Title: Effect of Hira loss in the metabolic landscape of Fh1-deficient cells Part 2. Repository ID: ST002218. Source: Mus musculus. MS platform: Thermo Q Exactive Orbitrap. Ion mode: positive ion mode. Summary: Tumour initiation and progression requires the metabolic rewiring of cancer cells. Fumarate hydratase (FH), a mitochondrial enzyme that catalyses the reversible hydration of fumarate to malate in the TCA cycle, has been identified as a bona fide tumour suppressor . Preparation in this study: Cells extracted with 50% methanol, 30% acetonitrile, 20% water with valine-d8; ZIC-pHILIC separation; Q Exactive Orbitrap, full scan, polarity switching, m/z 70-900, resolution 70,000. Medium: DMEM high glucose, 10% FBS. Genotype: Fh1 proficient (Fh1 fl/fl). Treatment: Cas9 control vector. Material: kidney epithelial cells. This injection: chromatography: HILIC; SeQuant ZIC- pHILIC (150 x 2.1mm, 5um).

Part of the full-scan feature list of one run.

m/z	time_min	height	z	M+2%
148.097	9.03	5.8e5	-	-
212.061	9.03	3.1e5	-	-
405.200	9.03	2.5e5	-	-
212.133	9.03	2.3e5	-	-
230.122	9.03	2.0e5	-	-
427.154	9.03	1.7e5	-	-
657.255	9.03	1.6e5	-	-
383.204	9.03	1.6e5	-	-
617.219	9.03	1.5e5	-	-
375.224	9.03	1.5e5	-	-
503.123	9.03	1.2e5	-	-
344.091	9.05	9.7e5	1	-
212.128	9.05	3.9e5	-	-
127.087	9.05	1.7e5	-	-
298.096	9.07	4.6e5	-	-
257.149	9.07	4.1e5	-	-
162.112	9.07	1.9e5	-	-
472.240	9.07	1.8e5	-	-
445.666	9.07	1.4e5	-	-
224.128	9.07	1.4e5	-	-
253.180	9.07	1.3e5	-	-
306.181	9.07	1.2e5	-	-
216.066	9.09	7.6e5	-	-
146.081	9.09	5.1e5	-	-
406.132	9.09	5.0e5	-	-
196.073	9.09	3.4e5	-	-
369.151	9.09	3.3e5	-	-
193.082	9.09	3.1e5	-	-
129.066	9.09	2.4e5	-	-
332.185	9.09	2.4e5	-	-
257.124	9.09	2.0e5	-	-
237.076	9.09	1.5e5	-	-
446.168	9.11	6.1e5	-	-
144.982	9.11	5.8e5	-	-
596.216	9.11	5.3e5	1	-
259.092	9.11	2.3e5	-	-
212.075	9.11	2.0e5	-	-
361.222	9.11	1.4e5	-	-
234.061	9.11	1.3e5	-	-
148.097	9.13	9.8e5	-	-
385.128	9.13	7.1e5	1	-
424.186	9.13	3.1e5	-	-
234.067	9.13	2.6e5	-	-
286.139	9.13	2.5e5	-	-
163.053	9.13	1.5e5	-	-
433.283	9.13	1.3e5	-	-
292.096	9.13	1.2e5	-	-
275.103	9.15	1.1e6	-	-
212.118	9.15	9.7e5	-	-
88.076	9.15	7.3e5	-	-
339.621	9.15	5.0e5	2	-
327.141	9.15	1.9e5	-	-
399.600	9.15	1.8e5	-	-
187.108	9.15	1.5e5	-	-
340.619	9.15	1.4e5	-	-
492.117	9.15	1.3e5	-	-
194.117	9.17	1.2e6	-	-
234.088	9.17	2.6e5	-	-
344.034	9.17	2.2e5	-	-
212.057	9.17	2.2e5	-	-
212.137	9.17	1.7e5	-	-
603.192	9.17	1.4e5	-	-
193.095	9.19	1.0e6	-	-
98.984	9.19	6.7e5	-	-
168.077	9.19	5.6e5	-	-
204.056	9.19	2.0e5	-	-
414.140	9.19	1.9e5	-	-
215.102	9.19	1.4e5	-	-
391.189	9.19	1.3e5	-	-
212.064	9.21	6.4e5	-	-
124.087	9.21	5.6e5	-	-
120.029	9.21	3.3e5	-	-
212.130	9.21	3.0e5	-	-
394.189	9.21	2.4e5	-	-
177.054	9.21	1.5e5	-	-
758.567	9.21	1.4e5	-	-
247.227	9.21	1.2e5	-	-
244.079	9.23	6.7e5	-	-
120.052	9.23	5.9e5	-	-
234.108	9.23	5.0e5	-	-
308.114	9.23	4.2e5	-	-
120.078	9.23	3.8e5	-	-
111.066	9.23	3.7e5	-	-
270.148	9.23	2.5e5	-	-
246.133	9.23	2.1e5	-	-
154.086	9.23	1.8e5	-	-
293.195	9.23	1.3e5	-	-
161.092	9.26	1.2e6	1	-
84.044	9.26	8.6e5	-	-
446.066	9.26	5.0e5	-	-
488.178	9.26	4.4e5	-	-
228.123	9.26	4.1e5	-	-
522.290	9.26	3.2e5	-	-
288.253	9.26	3.1e5	-	-
195.122	9.26	3.0e5	-	-
176.092	9.26	2.9e5	-	-
390.105	9.26	2.6e5	-	-
219.097	9.26	2.6e5	-	-
142.086	9.26	2.5e5	-	-
330.072	9.26	2.1e5	-	-
186.124	9.26	2.1e5	-	-
410.183	9.26	1.9e5	-	-
354.035	9.26	1.8e5	-	-
172.110	9.26	1.7e5	-	-
424.217	9.26	1.6e5	-	-
382.139	9.26	1.6e5	-	-
266.099	9.26	1.6e5	-	-
103.052	9.26	1.5e5	-	-
405.172	9.26	1.5e5	-	-
252.188	9.26	1.5e5	-	-
133.061	9.28	1.4e6	-	-
358.197	9.28	9.7e5	1	-
331.153	9.28	8.9e5	-	-
261.120	9.28	8.8e5	-	-
448.063	9.28	4.6e5	1	43
97.076	9.28	4.5e5	-	-
219.047	9.28	3.6e5	-	-
210.089	9.28	3.3e5	-	-
155.043	9.28	3.0e5	-	-
421.199	9.28	2.8e5	-	-
422.183	9.28	2.4e5	-	-
466.227	9.28	1.9e5	-	-
116.107	9.28	1.7e5	-	-
241.029	9.28	1.6e5	-	-
524.215	9.28	1.4e5	-	-
198.043	9.28	1.4e5	-	-
432.233	9.28	1.3e5	-	-
212.084	9.30	1.3e6	-	-
391.101	9.30	1.0e6	-	-
212.081	9.30	6.5e5	-	-
98.060	9.30	5.2e5	-	-
143.081	9.30	4.0e5	-	-
212.012	9.30	3.7e5	-	-
502.275	9.30	3.6e5	-	-
332.999	9.30	3.4e5	-	-
487.279	9.30	2.9e5	-	-
330.096	9.30	2.4e5	-	-
233.063	9.30	2.3e5	-	-
139.015	9.30	2.2e5	-	-
281.029	9.30	1.8e5	-	-
279.100	9.30	1.5e5	-	-
462.145	9.30	1.3e5	-	-
213.094	9.32	1.0e6	-	-
98.984	9.32	6.6e5	-	-
121.062	9.32	6.5e5	-	-
215.094	9.32	6.5e5	-	-
125.071	9.32	4.4e5	-	-
212.078	9.32	4.0e5	-	-
120.102	9.32	3.8e5	-	-
120.058	9.32	3.4e5	-	-
439.210	9.32	3.0e5	-	-
212.177	9.32	2.8e5	-	-
213.121	9.32	2.3e5	-	-
120.081	9.32	2.1e5	-	-
215.023	9.32	1.8e5	-	-
380.151	9.32	1.7e5	-	-
384.149	9.32	1.6e5	-	-
505.220	9.32	1.5e5	-	-
283.101	9.32	1.5e5	-	-
76.039	9.32	1.4e5	-	-
227.138	9.32	1.3e5	-	-
212.087	9.34	1.1e6	-	-
378.132	9.34	3.6e5	-	-
760.582	9.34	1.4e5	-	-
332.156	9.34	1.4e5	-	-
474.255	9.34	1.4e5	-	-
212.010	9.36	3.9e5	-	-
260.160	9.36	2.0e5	-	-
392.105	9.36	1.7e5	-	-
440.206	9.36	1.7e5	-	-
221.063	9.36	1.5e5	-	-
370.172	9.36	1.3e5	-	-
109.076	9.36	1.2e5	-	-
602.189	9.38	5.0e5	-	-
212.112	9.38	3.2e5	-	-
120.053	9.38	1.8e5	-	-
147.168	9.38	1.6e5	-	-
172.133	9.38	1.5e5	-	-
601.192	9.38	1.3e5	-	-
212.053	9.38	1.2e5	-	-
394.352	9.38	1.2e5	-	-
241.129	9.40	3.8e5	-	-
236.081	9.40	3.0e5	-	-
304.100	9.40	2.6e5	-	-
246.181	9.40	2.2e5	-	-
126.091	9.40	1.8e5	-	-
222.170	9.40	1.7e5	-	-
245.113	9.40	1.4e5	-	-
422.125	9.40	1.3e5	-	-
314.084	9.42	3.4e5	-	-
237.169	9.42	2.3e5	-	-
162.076	9.42	2.2e5	-	-
252.107	9.42	2.1e5	-	-
252.048	9.42	2.0e5	-	-
100.112	9.42	2.0e5	-	-
222.997	9.42	1.7e5	-	-
308.091	9.44	1.0e6	1	-
98.984	9.44	8.3e5	-	-
332.095	9.44	4.5e5	-	-
282.118	9.44	4.3e5	-	-
